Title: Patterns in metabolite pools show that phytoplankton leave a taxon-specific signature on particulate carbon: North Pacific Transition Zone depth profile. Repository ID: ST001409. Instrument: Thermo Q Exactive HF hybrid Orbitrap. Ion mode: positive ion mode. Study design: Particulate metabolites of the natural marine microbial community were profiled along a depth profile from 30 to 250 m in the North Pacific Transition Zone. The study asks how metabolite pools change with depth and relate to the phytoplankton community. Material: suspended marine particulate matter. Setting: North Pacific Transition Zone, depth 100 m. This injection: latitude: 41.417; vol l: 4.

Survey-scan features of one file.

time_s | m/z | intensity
445 | 456.156 | 1.6e5
447 | 113.091 | 2.7e5
447 | 156.077 | 2.0e5
447 | 120.093 | 1.9e5
449 | 117.756 | 1.7e5
449 | 118.418 | 1.6e5
449 | 118.086 | 1.6e8
449 | 141.066 | 1.0e6
449 | 133.099 | 8.3e5
449 | 119.083 | 5.8e5
449 | 445.667 | 2.6e5
449 | 551.709 | 1.9e5
449 | 658.250 | 1.7e5
450 | 87.094 | 2.8e5
452 | 204.123 | 3.6e5
453 | 445.165 | 2.5e6
454 | 339.621 | 4.8e5
455 | 550.709 | 5.6e5
455 | 657.255 | 3.4e5
455 | 242.150 | 2.6e5
455 | 235.081 | 2.6e5
455 | 213.094 | 2.3e5
455 | 656.755 | 1.8e5
455 | 183.076 | 1.8e5
455 | 157.097 | 1.8e5
458 | 153.077 | 1.9e6
458 | 136.051 | 4.5e5
461 | 88.076 | 4.6e5
461 | 190.108 | 1.7e5
471 | 139.143 | 5.5e5
472 | 160.097 | 2.7e5
476 | 213.094 | 2.2e5
477 | 118.123 | 2.8e5
481 | 138.055 | 1.1e7
481 | 656.253 | 1.1e6
485 | 84.081 | 9.5e5
488 | 424.186 | 3.0e5
491 | 62.061 | 1.1e7
491 | 234.077 | 3.4e6
491 | 273.148 | 1.4e6
491 | 87.092 | 1.2e6
491 | 88.076 | 5.5e5
491 | 172.116 | 5.1e5
491 | 126.103 | 4.7e5
491 | 102.067 | 4.1e5
491 | 129.102 | 4.0e5
491 | 96.064 | 3.4e5
491 | 103.087 | 3.2e5
491 | 128.082 | 3.1e5
491 | 73.077 | 3.0e5
491 | 89.071 | 2.8e5
491 | 117.066 | 2.7e5
491 | 75.056 | 2.4e5
491 | 85.077 | 2.2e5
492 | 175.108 | 3.8e5
492 | 111.067 | 1.7e5
497 | 143.082 | 1.3e6
499 | 185.092 | 1.7e5
499 | 128.954 | 1.7e5
500 | 122.081 | 3.0e6
500 | 333.169 | 8.5e5
500 | 176.092 | 2.3e5
500 | 174.113 | 1.6e5
501 | 250.051 | 3.5e5
501 | 170.118 | 2.4e5
502 | 125.107 | 3.4e5
503 | 423.183 | 1.7e6
505 | 152.057 | 8.2e6
505 | 213.110 | 2.7e5
505 | 596.215 | 2.0e5
506 | 162.113 | 1.7e6
506 | 174.039 | 5.3e5
507 | 61.040 | 1.3e6
507 | 87.092 | 9.9e5
507 | 85.077 | 2.1e5
507 | 73.077 | 1.7e5
508 | 171.113 | 5.5e6
508 | 111.056 | 4.4e5
508 | 125.082 | 4.2e5
508 | 131.118 | 3.1e5
508 | 116.119 | 3.0e5
512 | 104.071 | 1.7e6
512 | 148.097 | 7.2e5
512 | 274.151 | 1.7e5
512 | 315.158 | 1.6e5
512 | 87.092 | 4.6e5
512 | 168.069 | 4.4e5
512 | 146.118 | 2.1e5
515 | 121.032 | 5.5e5
515 | 139.050 | 5.3e5
516 | 194.085 | 5.1e5
516 | 338.342 | 3.8e5
516 | 236.149 | 3.2e5
517 | 106.087 | 5.7e5
517 | 88.076 | 4.5e5
517 | 173.092 | 2.4e5
520 | 180.102 | 9.4e5
520 | 282.279 | 3.2e5
521 | 160.097 | 1.3e6
521 | 126.137 | 9.3e5
521 | 189.123 | 5.9e5
521 | 165.058 | 4.8e5
521 | 80.132 | 2.4e5
521 | 149.023 | 2.0e5
523 | 143.082 | 4.0e6
524 | 166.086 | 4.6e5
526 | 175.108 | 3.3e5
527 | 125.082 | 3.6e5
527 | 116.985 | 2.6e5
527 | 228.134 | 2.1e5
530 | 84.064 | 3.5e5
532 | 110.072 | 3.6e5
535 | 198.124 | 4.7e5
536 | 508.792 | 2.2e5
536 | 506.794 | 2.1e5
537 | 114.987 | 4.9e5
537 | 116.985 | 4.9e5
537 | 605.744 | 3.9e5
537 | 603.746 | 3.2e5
538 | 607.742 | 2.8e5
540 | 310.890 | 3.8e5
540 | 312.888 | 3.6e5
541 | 155.081 | 1.7e7
541 | 84.064 | 3.6e5
543 | 87.092 | 6.3e5
543 | 109.076 | 3.8e5
545 | 116.071 | 3.0e6
545 | 70.066 | 2.5e5
548 | 123.115 | 6.4e6
548 | 122.108 | 1.6e6
548 | 121.102 | 4.2e5
549 | 158.118 | 3.5e5
549 | 92.037 | 2.4e5
550 | 213.123 | 4.2e5
550 | 77.110 | 3.6e5
550 | 144.102 | 2.4e5
553 | 88.076 | 4.0e5
553 | 334.202 | 2.2e5
555 | 143.082 | 1.7e6
556 | 222.112 | 2.6e5
557 | 88.076 | 3.9e5
558 | 237.911 | 4.4e5
558 | 130.159 | 3.4e5
558 | 231.134 | 3.3e5
558 | 198.089 | 1.9e5
561 | 233.915 | 2.2e6
561 | 103.956 | 2.1e5
562 | 144.982 | 1.1e7
562 | 312.041 | 5.8e5
562 | 118.123 | 2.3e5
563 | 353.936 | 1.5e6
563 | 139.018 | 4.5e5
563 | 111.056 | 3.3e5
563 | 109.076 | 2.9e5
563 | 130.967 | 1.6e5
565 | 88.076 | 3.9e5
566 | 257.153 | 2.5e5
567 | 234.077 | 2.5e6
567 | 273.148 | 1.5e6
567 | 423.183 | 1.1e6
567 | 139.050 | 8.0e5
567 | 152.071 | 3.8e5
568 | 445.165 | 6.2e5
569 | 190.144 | 2.2e5
569 | 339.621 | 1.7e5
570 | 116.071 | 1.7e6
570 | 70.066 | 1.8e5
571 | 123.115 | 2.7e6
571 | 122.108 | 7.2e5
571 | 77.110 | 1.9e5
571 | 121.102 | 1.7e5
572 | 250.051 | 1.7e5
574 | 129.102 | 4.1e5
574 | 84.064 | 4.0e5
575 | 250.988 | 4.0e6
575 | 268.014 | 5.4e5
577 | 224.128 | 1.9e5
579 | 214.091 | 3.5e6
579 | 194.118 | 6.5e5
579 | 214.099 | 5.0e5
580 | 178.123 | 4.4e5
582 | 166.086 | 4.3e5
584 | 127.050 | 3.8e5
588 | 132.102 | 1.8e7
589 | 182.081 | 2.1e5
593 | 160.097 | 5.1e5
593 | 146.118 | 1.4e6
594 | 129.102 | 2.6e5
595 | 102.128 | 3.6e6
599 | 193.089 | 3.7e5
600 | 99.056 | 2.9e5
602 | 89.116 | 2.3e5
604 | 162.113 | 1.6e6
605 | 135.047 | 1.7e7
606 | 160.133 | 2.0e5
607 | 146.118 | 3.3e6
607 | 148.106 | 1.7e6
607 | 165.133 | 4.6e5
607 | 99.056 | 2.7e5
607 | 129.102 | 2.6e5
